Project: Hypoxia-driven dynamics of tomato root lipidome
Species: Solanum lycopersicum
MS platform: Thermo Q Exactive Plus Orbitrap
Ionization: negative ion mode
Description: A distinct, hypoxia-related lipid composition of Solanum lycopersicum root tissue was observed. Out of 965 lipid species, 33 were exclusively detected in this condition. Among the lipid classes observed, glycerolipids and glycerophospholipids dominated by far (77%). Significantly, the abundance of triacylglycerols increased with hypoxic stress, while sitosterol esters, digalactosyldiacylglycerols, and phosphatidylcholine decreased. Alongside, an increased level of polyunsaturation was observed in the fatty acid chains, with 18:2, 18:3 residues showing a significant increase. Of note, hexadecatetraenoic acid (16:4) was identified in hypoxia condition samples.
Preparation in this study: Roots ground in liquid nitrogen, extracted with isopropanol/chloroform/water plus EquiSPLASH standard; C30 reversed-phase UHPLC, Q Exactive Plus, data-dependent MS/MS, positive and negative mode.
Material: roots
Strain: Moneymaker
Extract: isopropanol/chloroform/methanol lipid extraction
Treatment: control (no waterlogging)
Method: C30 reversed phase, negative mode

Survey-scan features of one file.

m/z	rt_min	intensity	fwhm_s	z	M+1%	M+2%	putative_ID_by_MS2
121.0283	1.01	1.7e7	8	1	9	-
187.0970	1.01	6.1e6	10	1	10	-
171.1019	1.01	5.0e6	8	1	9	-
211.0972	1.01	2.6e6	8	1	13	-
144.0445	1.01	2.5e6	8	-	-	-
215.1286	1.01	1.6e6	10	-	-	-
347.0599	1.01	1.5e6	10	1	15	-
201.1128	1.01	1.4e6	10	1	10	-
203.1284	1.01	1.2e6	6	-	-	-
131.0702	1.01	1.1e6	8	-	-	-
151.0391	1.01	1.0e6	8	-	-	-
225.1130	1.01	8.9e5	8	-	-	-
199.0971	1.01	8.9e5	8	-	-	-
189.1126	1.01	8.4e5	8	-	-	-
239.0926	1.01	7.3e5	6	-	-	-
269.1398	1.01	6.9e5	10	-	-	-
171.0655	1.01	6.8e5	10	-	-	-
175.0968	1.01	6.3e5	6	-	-	-
394.1875	1.01	6.3e5	14	-	-	-
217.1079	1.01	6.1e5	10	-	-	-
117.0544	1.01	6.0e5	10	-	-	-
243.1238	1.01	5.9e5	8	-	-	-
117.0180	1.01	5.7e5	17	-	-	-
228.1604	1.01	5.7e5	8	-	-	-
238.0721	1.01	5.5e5	8	-	-	-
315.1277	1.04	5.4e6	10	1	16	5
185.0813	1.04	4.0e6	10	1	9	-
173.1175	1.04	3.5e6	13	1	11	-
145.0860	1.04	2.2e6	8	1	6	-
138.0186	1.04	1.8e6	8	-	-	-
327.2181	1.04	1.8e6	8	1	22	-
219.1752	1.04	1.2e6	10	1	15	-
169.0862	1.04	9.8e5	11	-	-	-
481.2296	1.04	7.2e5	8	-	-	-	C21H37O12-
255.1240	1.04	7.0e5	10	-	-	-	C13H19O5-
235.1703	1.04	6.9e5	8	-	-	-	C15H23O2-
242.1762	1.04	6.4e5	6	-	-	-
287.1505	1.04	5.8e5	11	-	-	-
307.1554	1.04	5.6e5	10	-	-	-
329.2337	1.06	4.0e6	11	1	19	-
325.2024	1.06	2.3e6	13	1	19	-
159.1018	1.06	1.6e6	10	1	9	-
363.1667	1.06	6.1e5	6	-	-	-
221.0817	1.09	3.9e6	11	1	13	-
227.1287	1.09	5.8e5	13	1	16	-
199.0760	1.12	7.0e5	8	-	-	-
253.1446	1.15	1.6e6	13	1	18	-	C14H21O4-
193.0864	1.15	5.6e5	8	-	-	-
293.1762	1.17	1.1e8	6	1	19	2	C17H25O4-
387.2868	1.17	2.5e7	6	1	22	4
587.3594	1.17	8.8e6	6	-	-	-
407.1690	1.17	6.7e6	6	1	20	-
236.1053	1.17	5.2e6	6	1	13	-
339.1815	1.17	4.1e6	6	1	20	-	C18H27O6-
221.1543	1.17	3.8e6	6	1	14	-
267.1604	1.17	3.3e6	8	1	17	-
187.1333	1.17	3.2e6	8	1	12	-
309.1711	1.17	2.8e6	6	1	20	-
220.1463	1.17	2.3e6	6	-	-	-
329.1526	1.17	1.5e6	6	1	11	27
223.1337	1.17	1.4e6	8	1	14	-
241.1446	1.17	9.6e5	14	1	11	-
438.0989	1.17	6.8e5	11	-	-	-
681.2982	1.17	6.7e5	6	1	31	-
265.1481	1.20	1.8e8	5	1	13	4
239.1288	1.20	6.1e6	8	1	16	-	C13H19O4-
311.2231	1.20	4.1e6	13	1	17	-	C18H31O4-
309.2075	1.20	3.0e6	6	1	19	-
251.1653	1.20	1.1e6	8	1	16	-
453.1590	1.20	6.8e5	8	1	46	-
571.3679	1.20	6.4e5	5	-	-	-
242.0822	1.20	5.5e5	5	-	-	-
116.9058	1.22	2.0e7	10	1	1	101
120.8999	1.22	6.6e6	8	-	-	-
277.1844	1.22	5.4e6	6	1	18	4
134.8935	1.22	1.9e6	13	-	-	-
297.1532	1.22	1.7e6	6	1	15	17
122.8970	1.22	6.9e5	10	-	-	-
136.8905	1.22	5.6e5	13	-	-	-
179.1070	1.25	1.2e7	8	1	12	-
225.1130	1.25	6.3e5	10	-	-	-
142.9278	1.25	5.6e5	6	-	-	-
174.9553	1.30	1.0e6	118	-	-	-
508.1801	1.36	2.1e6	8	1	25	3
440.1929	1.36	1.5e6	27	1	24	5	C21H30NO9-
394.1872	1.36	8.5e5	16	-	-	-	C20H28NO7-
309.1744	1.44	7.1e6	8	1	15	1
113.9249	1.52	1.0e6	24	-	-	-
100.9322	1.57	4.2e6	22	-	-	-
142.9279	1.57	8.0e5	22	-	-	-
145.9226	1.63	1.9e6	27	-	-	-
353.2006	1.65	4.3e6	10	1	15	3
100.9322	1.68	5.2e6	6	-	-	-
189.9204	1.68	1.9e6	243	-	-	-
207.8363	1.68	1.1e6	10	-	-	-
215.8681	1.68	1.1e6	8	-	-	-
205.8392	1.68	1.1e6	14	-	-	-
194.9237	1.68	1.1e6	613	-	-	-
190.9278	1.68	1.0e6	6	-	-	-
231.9315	1.68	8.9e5	6	-	-	-
217.8652	1.68	7.6e5	10	-	-	-
197.8074	1.68	7.6e5	13	-	-	-
235.9259	1.68	5.7e5	29	-	-	-
144.9223	1.73	1.9e7	285	-	-	-
116.9272	1.73	1.3e7	153	1	0	9
133.9224	1.73	9.4e5	72	-	-	-
117.9350	1.73	9.2e5	70	-	-	-
114.9328	1.73	7.0e5	109	-	-	-
112.9843	1.76	1.5e7	145	-	-	-
132.9223	1.76	8.1e6	537	-	-	-
397.2267	1.76	2.1e6	11	1	20	3
113.9249	1.76	1.2e6	38	-	-	-
562.3153	1.76	8.0e5	22	1	26	7	LPC 18:3, C26H48NO7P [M+HCOO]-
145.9226	1.79	2.1e6	506	-	-	-
117.9274	1.79	1.5e6	540	-	-	-
233.1545	1.79	1.4e6	21	1	17	-
474.2628	1.79	8.5e5	27	1	25	-
100.9246	1.79	6.4e5	53	-	-	-
115.9194	1.81	2.5e7	533	-	-	-
193.9261	1.81	4.4e6	616	-	-	-
116.9196	1.81	3.0e6	129	-	-	-
192.9282	1.81	2.8e6	615	1	4	-
311.1691	1.81	2.0e6	34	1	21	2
415.3181	1.81	1.9e6	26	1	24	3
149.9358	1.81	1.4e6	294	-	-	-
142.9279	1.81	8.9e5	11	-	-	-
310.1779	1.81	8.8e5	14	-	-	-
156.9801	1.81	8.3e5	18	-	-	-
117.9178	1.81	7.3e5	26	-	-	-
221.1544	1.81	6.0e5	21	1	21	-
293.1795	1.84	2.7e7	11	1	16	4
291.2003	1.84	2.1e6	22	1	15	8
441.2530	1.84	8.9e5	14	-	-	-
101.9324	1.89	7.4e5	66	-	-	-
100.9322	1.92	5.2e6	6	-	-	-
145.9301	2.19	1.1e6	321	-	-	-
564.3309	2.24	4.4e6	27	1	29	6	LPC 18:2, C26H50NO7P [M+HCOO]-
325.1845	2.26	1.7e6	40	-	-	-
305.2158	2.26	1.1e6	46	1	20	4
476.2784	2.37	5.0e6	21	1	26	5	C23H44NO7P [M-H]-
100.9322	2.40	4.4e6	18	-	-	-
173.9254	2.40	1.0e6	105	-	-	-
571.2891	2.50	5.9e5	22	1	30	6	LPI 16:0, C25H49O12P [M-H]-
100.9322	2.69	4.1e6	8	-	-	-
113.9249	2.72	9.7e5	24	-	-	-
337.2058	2.85	2.6e6	19	1	16	35
540.3309	3.06	6.1e6	27	1	28	6
452.2785	3.17	7.0e6	22	1	23	4
100.9322	3.17	4.8e6	16	-	-	-
113.9249	3.17	1.0e6	41	-	-	-
381.2319	3.20	1.9e6	13	1	19	4
117.9178	3.22	5.8e5	12	-	-	-
573.3905	3.33	3.0e6	27	1	32	6
554.3466	3.40	2.0e6	27	1	28	7
485.3380	3.43	5.9e6	22	1	24	5
100.9322	3.43	4.5e6	21	-	-	-
425.2582	3.43	1.4e6	11	1	23	4
321.2107	3.51	3.8e6	11	1	18	5
295.2280	3.51	8.0e5	11	1	19	-
469.2842	3.54	9.8e5	14	1	26	-
524.2995	3.54	6.4e5	14	1	31	7	C24H47NO9P-
117.9178	3.54	5.6e5	16	-	-	-
219.1862	3.62	6.2e5	19	-	-	-
219.1750	3.64	1.0e8	19	1	16	1
265.1811	3.64	3.9e6	17	1	18	2
134.8935	3.64	1.6e6	32	-	-	-
233.1545	3.64	9.3e5	47	-	-	-
100.9322	3.72	4.1e6	15	-	-	-
187.0969	3.72	7.2e5	21	1	13	-
466.2940	3.87	1.4e6	31	1	26	-	LPE 17:0, C22H46NO7P [M-H]-
117.9178	3.87	5.6e5	30	-	-	-
100.9322	3.99	4.1e6	6	-	-	-
113.9250	4.17	9.7e5	17	-	-	-
303.8986	4.17	8.2e5	205	1	26	7
100.9322	4.21	4.4e6	26	-	-	-
116.9196	4.21	2.2e6	25	-	-	-
117.9350	4.23	9.0e5	73	-	-	-
133.9224	4.31	7.4e5	28	-	-	-
271.2282	4.36	9.1e5	28	1	18	-
116.9196	4.52	2.4e6	25	-	-	-
100.9322	4.55	4.0e6	8	-	-	-
199.8505	4.55	8.9e5	202	1	24	-
100.9322	4.71	4.3e6	14	-	-	-
113.9249	4.84	9.4e5	6	-	-	-
100.9322	4.91	4.3e6	17	-	-	-
113.9249	5.11	9.6e5	16	-	-	-
117.9178	5.18	6.0e5	29	-	-	-
100.9322	5.23	5.2e6	14	-	-	-
116.9196	5.23	2.6e6	78	-	-	-
113.9249	5.23	1.2e6	25	-	-	-
116.9272	5.25	1.1e7	100	-	-	-
133.9224	5.25	8.4e5	66	-	-	-
114.9328	5.25	6.0e5	36	-	-	-
158.9745	5.51	2.4e7	29	1	3	3
101.9324	5.51	7.1e5	297	-	-	-
424.1563	5.57	8.2e5	20	1	27	-
379.1585	5.57	5.7e5	20	-	-	-
113.9249	5.78	1.2e6	14	-	-	-
133.9224	5.78	8.9e5	100	-	-	-
142.9279	5.78	8.8e5	269	-	-	-
117.9178	5.78	6.8e5	133	-	-	-
117.9350	5.80	1.1e6	132	-	-	-
100.9322	6.01	4.7e6	9	-	-	-
100.9322	6.14	4.1e6	5	-	-	-
149.9358	6.22	1.2e6	400	1	4	-
113.9249	6.29	9.0e5	7	-	-	-
100.9322	6.32	4.4e6	10	-	-	-
113.9250	6.39	9.6e5	14	-	-	-
116.9198	6.46	2.0e6	5	-	-	-
156.9801	6.78	1.3e6	37	1	4	14
158.9745	6.81	2.5e7	37	1	3	3
159.9747	6.81	2.9e6	23	-	-	-
355.1585	6.81	1.8e6	19	1	18	2
400.1561	6.81	1.5e6	19	1	26	4
112.9843	6.84	2.0e7	127	-	-	-
113.9249	7.00	9.4e5	8	-	-	-
100.9322	7.17	4.9e6	20	-	-	-
113.9249	7.17	1.0e6	11	-	-	-
499.3644	7.28	1.0e6	23	-	-	-	C28H51O7-
113.9249	7.28	1.0e6	6	-	-	-
117.9350	7.30	1.1e6	55	-	-	-
113.9249	7.41	1.0e6	9	-	-	-
100.9322	7.43	5.2e6	16	-	-	-
116.9196	7.57	2.5e6	69	-	-	-
100.9322	7.65	5.1e6	11	-	-	-
113.9249	7.65	1.1e6	40	-	-	-
259.9008	7.65	5.6e5	323	-	-	-
100.9322	7.77	4.5e6	6	-	-	-
200.8583	7.88	1.4e6	325	-	-	-
144.9223	8.15	1.6e7	246	-	-	-
116.9196	8.15	2.6e6	87	-	-	-
113.9250	8.15	1.1e6	11	-	-	-
100.9322	8.20	5.1e6	26	-	-	-
116.9198	8.20	2.5e6	11	-	-	-
117.9178	8.20	6.9e5	45	-	-	-
116.9272	8.25	1.2e7	212	1	0	1
113.9250	8.28	1.1e6	26	-	-	-
133.9224	8.28	8.7e5	154	-	-	-
101.9324	8.28	6.8e5	164	-	-	-
114.9328	8.28	6.3e5	262	-	-	-
212.9104	8.33	2.0e6	131	-	-	-
100.9322	8.55	5.0e6	19	-	-	-
113.9249	8.63	9.9e5	6	-	-	-
669.4589	8.68	9.5e5	8	1	38	10
113.9249	8.73	9.5e5	6	-	-	-
100.9322	8.89	4.7e6	13	-	-	-
142.9279	8.89	7.2e5	25	-	-	-
258.9009	8.92	2.4e6	325	-	-	-
113.9249	8.95	1.0e6	16	-	-	-
383.1899	8.95	5.9e5	13	1	21	-
428.1874	8.95	5.6e5	13	1	25	-
117.9178	8.97	6.7e5	12	-	-	-
113.9249	9.20	8.5e5	22	-	-	-
100.9322	9.23	4.4e6	20	-	-	-
142.9279	9.23	5.9e5	9	-	-	-
116.9196	9.36	2.0e6	6	-	-	-
117.9178	9.36	5.7e5	10	-	-	-
536.3725	9.42	2.1e6	14	1	33	6
736.4931	9.42	9.3e5	10	1	43	12	C41H72NO8P [M-H]-
789.4802	9.44	6.6e5	14	1	45	13
409.3114	9.50	5.3e6	13	1	32	5
142.9279	9.66	6.4e5	32	-	-	-
100.9322	9.68	4.5e6	18	-	-	-
100.9322	9.90	5.2e6	8	-	-	-
113.9249	9.90	9.8e5	24	-	-	-
116.9196	9.92	2.5e6	43	-	-	-
142.9279	9.92	6.5e5	21	-	-	-
117.9178	9.92	6.0e5	30	-	-	-
116.9272	9.95	1.2e7	76	-	-	-
791.4958	9.98	1.1e6	10	1	47	14
113.9249	10.00	1.1e6	16	-	-	-
112.9843	10.08	2.3e7	184	-	-	-
822.5298	10.22	6.3e6	14	1	50	14	PC 36:6, C44H76NO8P [M+HCOO]-
855.5034	10.29	1.4e6	9	1	46	14	PI 36:5, C45H77O13P [M-H]-
133.9224	10.29	5.8e5	14	-	-	-
981.5798	10.32	3.1e6	16	1	58	21
100.9322	10.35	3.5e6	12	-	-	-
116.9272	10.40	9.9e6	11	-	-	-
738.5087	10.40	2.4e6	8	1	45	12
133.9224	10.40	6.8e5	10	-	-	-
550.3883	10.43	9.2e5	14	1	27	7
134.8935	10.43	7.9e5	50	-	-	-
100.9322	10.59	4.6e6	14	-	-	-
734.4773	10.61	6.1e6	11	1	45	12	C41H70NO8P [M-H]-
355.3221	10.61	9.0e5	10	1	27	4
117.9178	10.61	5.7e5	18	-	-	-
117.9178	10.69	5.6e5	11	-	-	-
200.8583	10.72	1.1e6	50	-	-	-
767.4875	10.75	6.4e5	10	1	44	13	PG 36:5, C42H73O10P [M-H]-
764.4878	10.80	9.7e5	14	1	48	12
212.9104	10.85	1.9e6	51	-	-	-
100.9322	10.91	5.1e6	24	-	-	-
116.9196	10.91	2.4e6	35	1	8	-
798.5298	10.91	6.1e5	16	1	50	16
117.9178	10.91	5.6e5	6	-	-	-
113.9249	10.93	1.0e6	39	-	-	-
142.9279	11.02	7.4e5	53	-	-	-
116.9272	11.04	1.2e7	45	-	-	-
116.9196	11.04	2.4e6	14	-	-	-
117.9350	11.04	1.5e6	57	-	-	-
113.9250	11.04	1.1e6	11	-	-	-
133.9224	11.04	8.6e5	42	-	-	-
114.9328	11.04	6.0e5	57	-	-	-
258.9009	11.07	2.1e6	50	-	-	-
117.9178	11.07	6.1e5	14	-	-	-
112.9843	11.15	2.2e7	60	-	-	-
786.5299	11.34	6.9e5	15	1	47	13
824.5455	11.36	1.8e7	16	1	49	14	PC 36:5, C44H78NO8P [M+HCOO]-
116.9198	11.37	6.1e5	3	-	-	-
831.5036	11.41	4.7e6	9	1	47	13	PI 34:3, C43H77O13P [M-H]-
857.5191	11.41	1.3e6	9	1	50	14
819.5277	11.45	4.9e6	8	1	51	15
983.5954	11.47	8.5e5	8	1	51	17
808.5141	11.54	2.6e6	8	1	46	15
564.4037	11.54	1.4e6	9	1	31	5
693.4507	11.54	1.1e6	14	1	44	10	PA 36:5, C39H67O8P [M-H]-
100.9322	11.57	3.4e6	10	-	-	-
112.9843	11.60	2.3e7	14	1	2	-
116.9196	11.60	1.8e6	21	-	-	-
187.0969	11.60	1.1e6	6	1	7	-
117.9350	11.60	1.1e6	18	-	-	-
212.9104	11.60	1.0e6	19	-	-	-
258.9009	11.60	8.4e5	13	-	-	-
134.8935	11.60	6.7e5	28	-	-	-
145.0496	11.60	5.6e5	403	-	-	-
786.5299	11.62	7.1e5	13	-	-	-
116.9198	11.81	1.1e6	8	-	-	-
736.4929	11.83	1.7e7	16	1	46	12	PE 36:5, C41H72NO8P [M-H]-
743.4876	11.91	2.8e6	15	1	45	12	PG 34:3, C40H73O10P [M-H]-
339.2331	11.91	9.6e5	50	1	29	4
113.9249	11.91	6.6e5	8	-	-	-
766.5033	11.93	1.3e6	12	1	44	12
158.9745	11.99	2.5e7	57	1	3	3
159.9747	11.99	2.7e6	57	-	-	-
156.9801	11.99	1.2e6	35	-	-	-
780.5191	12.04	8.1e5	13	1	45	12
758.5428	12.09	1.8e7	18	1	46	12	C41H76NO11-
872.5203	12.09	3.9e6	18	1	57	21
845.5191	12.09	1.7e6	11	1	48	14	PI 35:3, C44H79O13P [M-H]-
826.5305	12.09	1.1e6	16	1	45	11
712.5352	12.09	1.0e6	18	1	55	13
100.9322	12.17	4.9e6	41	-	-	-
113.9249	12.17	9.7e5	22	-	-	-
101.9324	12.17	7.1e5	35	1	7	-
114.9328	12.25	5.8e5	35	-	-	-
116.9272	12.28	1.1e7	59	1	0	7
258.9009	12.28	1.7e6	13	-	-	-
145.9226	12.28	1.4e6	35	1	10	-
117.9350	12.28	1.4e6	35	-	-	-
132.9223	12.31	6.4e6	59	-	-	-
117.9274	12.31	1.4e6	35	1	8	6
142.9279	12.31	6.7e5	35	-	-	-
189.9205	12.31	5.7e5	35	-	-	-
112.9843	12.34	2.2e7	49	-	-	-
115.9194	12.34	2.0e7	59	-	-	-
144.9224	12.34	1.2e7	35	1	1	1
212.9104	12.34	1.7e6	16	-	-	-
200.8583	12.34	8.2e5	13	-	-	-
117.9178	12.34	5.9e5	18	-	-	-
100.9322	12.36	4.4e6	8	-	-	-
116.9196	12.36	2.2e6	31	-	-	-
686.4773	12.36	9.4e5	16	1	43	10
133.9224	12.36	7.5e5	37	-	-	-
817.5147	12.42	5.6e5	15	1	56	18
788.5456	12.59	1.5e6	17	1	47	-	PC 33:2, C41H78NO8P [M+HCOO]-
757.5032	12.59	7.4e5	14	-	-	-	PG 35:3, C41H75O10P [M-H]-
826.5611	12.62	2.1e7	17	1	49	14
833.5191	12.64	8.0e6	11	1	49	15	PI 34:2, C43H79O13P [M-H]-
800.5455	12.64	5.6e6	17	1	48	14	PC 34:3, C42H78NO8P [M+HCOO]-
821.5432	12.72	1.3e6	10	1	49	15
742.5482	12.72	6.7e5	9	1	48	11	C41H76NO10-
959.5956	12.75	7.3e5	9	1	51	22
985.6110	12.75	6.1e5	10	1	57	20
810.5299	12.78	3.8e6	15	1	46	14	C44H78NO10P [M-H]-
695.4664	12.80	1.5e6	20	1	42	11	PA 36:4, C39H69O8P [M-H]-
784.5141	12.80	1.3e6	10	1	43	14
669.4508	12.80	7.5e5	18	1	37	9	PA 34:3, C37H67O8P [M-H]-
772.5587	12.86	3.4e6	11	1	46	13	C42H78NO11-
100.9322	12.86	2.2e6	13	-	-	-
116.9196	12.86	1.2e6	15	-	-	-
886.5362	12.86	8.6e5	10	1	63	23
758.4984	12.86	7.1e5	10	1	50	11	PS 34:2, C40H74NO10P [M-H]-
788.5455	12.91	1.1e6	15	1	54	14	PC 33:2, C41H78NO8P [M+HCOO]-
117.9350	12.91	7.7e5	8	-	-	-
383.3534	12.94	1.5e6	13	1	28	4
258.9009	12.96	6.1e5	11	-	-	-
134.8935	13.01	6.7e5	11	-	-	-
700.4930	13.14	1.0e6	16	1	48	11	PE 33:2, C38H72NO8P [M-H]-
738.5086	13.16	2.2e7	14	1	45	12	PE 36:4, C41H74NO8P [M-H]-
745.5031	13.16	6.0e6	12	1	45	11	PG 34:2, C40H75O10P [M-H]-
712.4929	13.19	7.9e6	14	1	43	11	PE 34:3, C39H72NO8P [M-H]-
742.5031	13.20	1.4e6	11	1	47	12
782.6385	13.24	1.3e6	10	1	49	13
753.5422	13.27	9.6e5	9	1	41	12
756.5190	13.30	9.7e5	11	1	46	10
840.5766	13.33	1.8e6	11	1	52	14
847.5346	13.38	4.7e6	13	1	45	14	PI 35:2, C44H81O13P [M-H]-
814.5611	13.41	3.5e6	13	1	47	14	PC 35:3, C43H80NO8P [M+HCOO]-
700.4929	13.46	1.7e6	11	1	39	9	PE 33:2, C38H72NO8P [M-H]-
740.5471	13.59	4.1e6	13	1	44	11
